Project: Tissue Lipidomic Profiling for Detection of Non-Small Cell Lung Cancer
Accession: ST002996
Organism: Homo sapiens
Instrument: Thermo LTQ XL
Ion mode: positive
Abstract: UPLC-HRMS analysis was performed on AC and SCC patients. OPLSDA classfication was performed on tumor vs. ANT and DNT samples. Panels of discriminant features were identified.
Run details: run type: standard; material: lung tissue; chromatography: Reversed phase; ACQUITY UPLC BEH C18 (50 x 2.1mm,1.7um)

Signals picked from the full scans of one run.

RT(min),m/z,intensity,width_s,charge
6.53,425.305,9.6e4,13,-
6.53,123.081,8.0e4,14,-
6.53,230.175,7.8e4,9,-
6.55,1029.558,1.1e5,12,-
6.55,259.039,1.1e5,118,-
6.55,180.102,1.0e5,18,-
6.55,727.465,9.5e4,16,-
6.55,181.122,8.6e4,16,-
6.57,116.107,1.4e5,240,-
6.57,614.887,1.4e5,9,-
6.57,222.020,9.1e4,20,-
6.57,150.066,8.6e4,13,-
6.57,155.082,8.0e4,18,-
6.59,173.081,1.4e5,18,-
6.59,458.281,1.2e5,13,-
6.59,496.421,1.2e5,25,-
6.59,236.168,1.1e5,7,-
6.59,266.013,1.1e5,8,-
6.59,138.066,1.1e5,7,-
6.61,161.082,1.3e5,22,-
6.61,750.624,8.3e4,7,-
6.61,270.243,8.2e4,7,-
6.63,677.582,1.9e5,178,-
6.63,473.265,1.1e5,22,-
6.63,593.125,1.1e5,26,-
6.63,250.080,1.0e5,6,-
6.65,132.102,2.0e5,153,-
6.65,724.664,1.9e5,124,-
6.65,579.546,1.6e5,14,-
6.65,148.076,8.7e4,13,-
6.66,658.411,1.8e5,100,-
6.66,570.861,1.6e5,54,-
6.66,151.035,1.1e5,15,-
6.66,394.308,1.0e5,12,-
6.68,693.614,1.9e5,144,-
6.68,710.593,1.7e5,153,1
6.68,306.300,1.4e5,62,-
6.68,291.272,1.1e5,21,-
6.68,157.122,1.1e5,44,-
6.68,548.162,9.9e4,9,-
6.68,166.086,9.2e4,16,-
6.68,177.127,8.6e4,14,-
6.70,327.078,1.3e5,25,-
6.70,144.175,9.5e4,13,-
6.70,357.008,9.5e4,6,-
6.70,797.632,9.2e4,12,-
6.70,450.083,9.1e4,11,-
6.72,867.514,1.7e5,62,-
6.72,652.571,1.3e5,22,-
6.72,754.619,1.1e5,20,-
6.72,128.071,1.1e5,27,-
6.72,517.311,9.9e4,29,-
6.74,355.069,3.3e5,7,-
6.74,152.544,1.7e5,7,-
6.74,454.922,1.5e5,6,-
6.74,610.597,1.4e5,5,-
6.74,443.035,1.1e5,15,-
6.76,780.634,3.2e5,151,1
6.76,178.123,1.7e5,193,-
6.76,507.272,1.5e5,139,-
6.76,759.594,1.5e5,52,-
6.76,775.253,1.2e5,6,-
6.76,172.169,1.1e5,9,-
6.76,146.081,1.0e5,8,-
6.76,564.359,1.0e5,7,-
6.76,424.282,1.0e5,14,-
6.78,119.090,1.6e5,266,-
6.78,746.646,1.4e5,20,-
6.78,130.086,1.3e5,22,-
6.78,304.024,1.3e5,25,-
6.78,409.339,1.2e5,67,-
6.78,146.092,1.0e5,20,-
6.78,411.105,9.7e4,45,-
6.78,266.013,9.3e4,11,-
6.80,570.458,1.3e5,52,-
6.80,571.143,1.3e5,20,-
6.80,111.092,1.1e5,15,-
6.80,109.076,1.1e5,16,-
6.82,141.066,1.3e5,49,-
6.82,389.123,1.3e5,25,-
6.82,110.072,1.1e5,13,-
6.82,168.102,1.1e5,42,-
6.84,259.135,1.4e5,15,-
6.84,173.081,1.4e5,20,-
6.84,433.090,1.2e5,162,-
6.86,195.138,1.2e5,38,-
6.86,227.212,1.1e5,25,-
6.86,628.588,1.1e5,6,-
6.86,217.047,9.5e4,7,-
6.88,350.230,1.2e5,22,-
6.88,236.168,1.1e5,12,-
6.88,190.050,1.1e5,20,-
6.88,435.364,1.1e5,31,-
6.88,153.091,1.0e5,15,-
6.88,425.305,9.0e4,9,-
6.90,186.185,1.3e5,96,-
6.90,506.425,1.1e5,39,-
6.90,180.087,1.1e5,12,-
6.90,480.353,1.1e5,31,-
6.90,691.598,9.0e4,13,-
6.92,834.219,1.6e5,7,1
6.92,141.102,1.3e5,38,-
6.92,161.082,1.1e5,24,-
6.92,116.082,1.0e5,8,-
6.92,272.258,1.0e5,16,-
6.92,186.149,8.8e4,11,-
6.92,357.008,8.6e4,11,-
6.94,200.164,1.5e5,49,-
6.94,636.900,1.3e5,27,-
6.94,144.066,1.1e5,60,-
6.94,213.160,1.1e5,9,-
6.94,352.246,1.1e5,19,-
6.94,270.243,1.0e5,20,-
6.96,163.112,9.9e4,20,-
6.98,198.124,1.1e5,41,-
6.98,474.304,1.0e5,12,-
6.98,133.097,9.8e4,12,-
7.00,531.498,2.4e5,21,2
7.00,592.874,1.5e5,31,-
7.00,474.285,1.2e5,20,-
7.00,458.280,1.1e5,33,-
7.00,167.107,1.1e5,26,-
7.02,661.537,1.3e5,7,-
7.02,227.183,1.3e5,79,-
7.02,548.162,1.1e5,8,-
7.02,172.170,1.0e5,20,-
7.02,394.308,9.0e4,11,-
7.02,754.618,8.1e4,9,-
7.04,173.081,1.5e5,22,-
7.04,285.334,9.7e4,9,-
7.06,146.092,1.1e5,13,-
7.06,332.220,9.9e4,15,-
7.06,741.634,9.6e4,12,-
7.06,183.092,9.5e4,5,-
7.06,117.066,9.4e4,19,-
7.08,283.175,2.4e5,261,-
7.08,121.125,2.2e5,7,-
7.08,149.071,1.4e5,41,-
7.08,131.162,1.3e5,61,-
7.08,155.070,1.1e5,7,-
7.08,157.122,1.0e5,18,-
7.08,121.127,9.6e4,6,-
7.10,660.410,1.3e5,133,-
7.12,173.092,1.1e5,42,-
7.12,283.263,1.1e5,38,-
7.12,449.058,1.0e5,29,-
7.12,267.095,1.0e5,13,-
7.13,141.164,1.3e5,101,-
7.15,327.078,3.7e5,11,-
7.15,1046.793,1.9e5,9,-
7.15,295.227,1.4e5,19,-
7.15,792.600,1.4e5,22,-
7.15,291.272,1.2e5,15,-
7.17,867.514,3.3e5,11,1
7.17,751.554,2.5e5,12,-
7.17,636.900,1.6e5,19,-
7.17,380.337,1.4e5,135,-
7.17,110.060,1.4e5,82,-
7.17,797.633,1.1e5,42,-
7.17,185.023,1.1e5,35,-
7.17,242.284,1.1e5,35,-
7.19,659.407,2.9e5,142,-
7.19,684.650,2.9e5,8,-
7.19,750.521,1.6e5,8,-
7.19,139.087,1.6e5,273,-
7.19,151.035,1.2e5,40,-
7.19,190.050,1.2e5,16,-
7.19,360.133,9.0e4,7,-
7.21,607.391,1.7e5,11,-
7.21,814.603,1.6e5,145,-
7.21,322.319,1.2e5,12,-
7.21,213.160,1.1e5,25,-
7.21,351.270,7.9e4,8,-
7.23,448.303,1.5e5,45,-
7.23,548.848,1.4e5,46,-
7.23,337.330,1.2e5,44,-
7.23,754.619,9.9e4,11,-
7.23,410.347,9.2e4,9,-
7.25,150.091,1.1e5,14,-
7.25,195.159,1.0e5,24,-
7.25,411.105,9.8e4,8,-
7.27,406.293,9.7e4,6,-
7.29,184.986,1.9e5,11,-
7.29,435.364,1.2e5,14,-
7.29,162.103,8.1e4,13,-
7.31,556.442,1.5e5,252,-
7.31,198.124,1.3e5,29,-
7.33,594.582,2.4e5,15,1
7.33,508.582,1.5e5,6,-
7.33,127.087,1.1e5,14,-
7.33,124.076,1.1e5,8,-
7.33,109.076,9.2e4,11,-
7.35,560.502,2.5e5,8,-
7.35,283.263,1.2e5,6,-
7.35,449.118,1.1e5,9,-
7.35,153.091,1.0e5,13,-
7.35,741.634,9.1e4,18,-
7.35,357.008,8.2e4,14,-
7.37,425.304,1.2e5,21,-
7.37,259.039,1.1e5,42,-
